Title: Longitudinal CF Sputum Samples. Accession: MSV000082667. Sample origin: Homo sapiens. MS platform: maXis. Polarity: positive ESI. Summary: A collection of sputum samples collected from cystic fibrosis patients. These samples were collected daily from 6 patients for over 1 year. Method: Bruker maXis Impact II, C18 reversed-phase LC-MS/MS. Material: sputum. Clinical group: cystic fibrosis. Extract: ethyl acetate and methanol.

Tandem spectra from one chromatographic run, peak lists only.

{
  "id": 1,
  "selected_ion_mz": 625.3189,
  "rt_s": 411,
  "peak_list": [[455.995,4],[475.998,6],[477.994,5],[540.006,18],[558.016,7],[622.030,100],[623.037,19]]
}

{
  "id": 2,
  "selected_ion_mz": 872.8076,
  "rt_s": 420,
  "peak_list": [[84.040,26],[101.068,51],[120.079,25],[187.143,100],[215.139,33],[230.149,16],[284.124,43],[343.200,30],[419.198,18],[447.190,27]]
}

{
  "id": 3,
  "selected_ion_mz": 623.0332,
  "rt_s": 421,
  "peak_list": [[123.036,16],[136.072,19],[331.954,18],[455.992,22],[475.989,34],[477.988,39],[540.002,100],[541.001,25],[558.014,33],[623.033,86]]
}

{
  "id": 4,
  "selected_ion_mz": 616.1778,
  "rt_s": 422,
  "peak_list": [[123.041,10],[137.060,5],[181.083,5],[183.068,5],[253.139,6],[555.174,5],[557.164,46],[558.164,20],[559.169,8],[616.177,100]]
}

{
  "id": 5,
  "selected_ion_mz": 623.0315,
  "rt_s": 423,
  "peak_list": [[393.973,35],[433.987,11],[455.996,18],[475.988,19],[477.991,38],[478.991,10],[540.008,83],[541.012,15],[558.021,41],[623.032,100]]
}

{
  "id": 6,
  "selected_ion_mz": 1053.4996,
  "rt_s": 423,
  "peak_list": [[255.099,93],[273.109,100],[358.201,34],[386.194,91],[515.234,57],[598.275,76],[616.283,36],[659.316,40],[669.307,88],[670.312,42]]
}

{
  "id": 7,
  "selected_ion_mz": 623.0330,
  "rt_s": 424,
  "peak_list": [[351.962,16],[393.975,18],[413.980,17],[415.969,21],[455.999,20],[476.001,32],[477.990,45],[540.010,80],[558.017,37],[623.033,100]]
}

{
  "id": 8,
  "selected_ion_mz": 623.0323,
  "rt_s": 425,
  "peak_list": [[331.956,23],[393.970,18],[413.979,21],[415.974,14],[455.989,15],[475.987,18],[477.989,36],[540.006,95],[558.019,33],[623.034,100]]
}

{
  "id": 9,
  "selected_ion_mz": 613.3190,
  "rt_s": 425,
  "peak_list": [[123.043,15],[137.055,17],[181.079,20],[193.085,12],[195.098,10],[237.111,9],[295.152,15],[555.182,10],[557.167,100],[558.171,34]]
}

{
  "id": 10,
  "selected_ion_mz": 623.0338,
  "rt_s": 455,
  "peak_list": [[351.181,11],[393.970,24],[413.987,17],[455.989,19],[475.994,20],[477.991,39],[540.010,100],[541.015,12],[558.018,25],[623.033,85]]
}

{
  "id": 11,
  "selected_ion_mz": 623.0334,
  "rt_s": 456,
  "peak_list": [[123.039,26],[393.973,21],[413.977,20],[415.974,18],[455.994,22],[475.989,43],[477.988,40],[540.008,100],[558.019,41],[623.033,93]]
}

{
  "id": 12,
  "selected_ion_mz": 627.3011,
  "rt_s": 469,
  "peak_list": [[121.061,37],[123.040,100],[137.055,40],[179.066,29],[181.082,46],[193.083,30],[195.097,23],[209.078,26],[237.110,28],[267.120,23]]
}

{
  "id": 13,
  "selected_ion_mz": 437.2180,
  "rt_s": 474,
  "peak_list": [[84.075,6],[123.039,13],[209.081,6],[266.284,100],[267.287,15],[284.296,25],[364.258,8],[420.293,12],[435.309,10],[437.224,6]]
}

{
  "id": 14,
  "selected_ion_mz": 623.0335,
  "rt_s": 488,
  "peak_list": [[123.039,13],[393.972,27],[413.980,14],[415.975,11],[455.990,24],[475.994,35],[477.988,47],[540.009,68],[558.015,30],[623.036,100]]
}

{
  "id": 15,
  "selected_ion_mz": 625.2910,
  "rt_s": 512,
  "peak_list": [[123.038,4],[137.056,4],[331.951,5],[393.970,5],[475.989,4],[477.992,7],[540.008,18],[558.019,9],[622.029,100],[623.031,18]]
}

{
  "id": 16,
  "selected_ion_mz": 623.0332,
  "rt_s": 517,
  "peak_list": [[97.059,17],[137.056,19],[331.957,25],[415.973,18],[455.992,22],[475.996,18],[477.991,41],[540.006,78],[558.014,50],[623.030,100]]
}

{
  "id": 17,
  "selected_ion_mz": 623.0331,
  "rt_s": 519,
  "peak_list": [[289.945,14],[331.959,22],[393.977,19],[413.980,15],[455.988,20],[475.999,21],[477.990,34],[540.010,100],[558.020,41],[623.035,81]]
}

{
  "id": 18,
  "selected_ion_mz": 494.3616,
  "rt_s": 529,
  "peak_list": [[123.041,8],[123.076,7],[155.008,7],[193.083,7],[237.101,6],[320.334,100],[321.337,27],[338.346,16],[339.347,11],[492.355,6]]
}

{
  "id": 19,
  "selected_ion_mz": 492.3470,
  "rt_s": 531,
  "peak_list": [[84.077,10],[98.982,7],[109.096,6],[155.006,8],[320.333,100],[321.336,26],[338.342,22],[339.347,10],[418.311,10],[492.346,11]]
}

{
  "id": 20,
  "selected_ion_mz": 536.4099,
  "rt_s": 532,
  "peak_list": [[97.059,7],[104.103,100],[109.099,10],[124.996,17],[166.058,8],[181.026,8],[184.072,58],[341.304,13],[534.387,9],[536.409,38]]
}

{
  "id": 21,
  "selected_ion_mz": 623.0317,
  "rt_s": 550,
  "peak_list": [[123.040,25],[209.081,18],[351.962,13],[393.972,15],[413.974,16],[415.971,15],[477.989,32],[540.007,100],[558.022,36],[623.037,59]]
}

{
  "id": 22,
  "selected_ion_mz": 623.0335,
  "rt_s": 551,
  "peak_list": [[181.081,19],[209.076,22],[393.975,27],[413.974,27],[475.992,27],[477.997,26],[540.010,100],[541.008,24],[558.016,35],[623.041,67]]
}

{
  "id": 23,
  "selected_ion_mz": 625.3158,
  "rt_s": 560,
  "peak_list": [[123.038,12],[184.074,5],[209.077,5],[415.960,5],[475.990,6],[477.987,5],[540.008,21],[558.012,5],[622.029,100],[623.032,20]]
}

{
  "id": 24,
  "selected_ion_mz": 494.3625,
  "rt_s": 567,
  "peak_list": [[109.095,5],[123.039,7],[123.080,6],[155.010,9],[193.081,7],[267.119,5],[322.349,100],[323.352,29],[340.360,24],[341.364,5]]
}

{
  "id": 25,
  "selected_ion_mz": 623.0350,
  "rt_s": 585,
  "peak_list": [[137.054,16],[197.081,18],[209.076,19],[223.095,16],[307.149,18],[393.973,21],[477.991,40],[540.010,100],[558.018,19],[623.034,89]]
}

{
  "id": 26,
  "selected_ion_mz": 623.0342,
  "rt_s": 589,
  "peak_list": [[123.038,21],[137.054,18],[413.977,21],[415.975,28],[475.994,26],[477.989,42],[540.006,100],[541.006,27],[558.019,48],[623.035,87]]
}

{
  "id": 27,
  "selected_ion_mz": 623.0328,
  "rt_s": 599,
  "peak_list": [[123.038,30],[137.055,21],[221.113,19],[321.135,16],[331.956,20],[475.996,16],[477.990,34],[540.007,90],[558.014,43],[623.036,100]]
}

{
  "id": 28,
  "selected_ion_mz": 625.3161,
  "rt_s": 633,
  "peak_list": [[123.039,27],[193.084,9],[197.078,9],[209.079,7],[255.122,11],[393.973,9],[477.991,18],[540.011,23],[622.029,100],[623.027,28]]
}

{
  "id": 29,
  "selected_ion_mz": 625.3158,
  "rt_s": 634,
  "peak_list": [[123.038,15],[137.055,13],[181.086,10],[193.085,9],[207.101,7],[325.164,8],[477.990,10],[540.011,19],[622.031,100],[623.036,25]]
}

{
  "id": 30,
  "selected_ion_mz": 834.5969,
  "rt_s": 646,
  "peak_list": [[184.072,100],[236.238,78],[237.239,13],[254.248,12],[264.270,74],[265.272,12],[282.281,13],[474.473,9],[492.478,42],[493.484,13]]
}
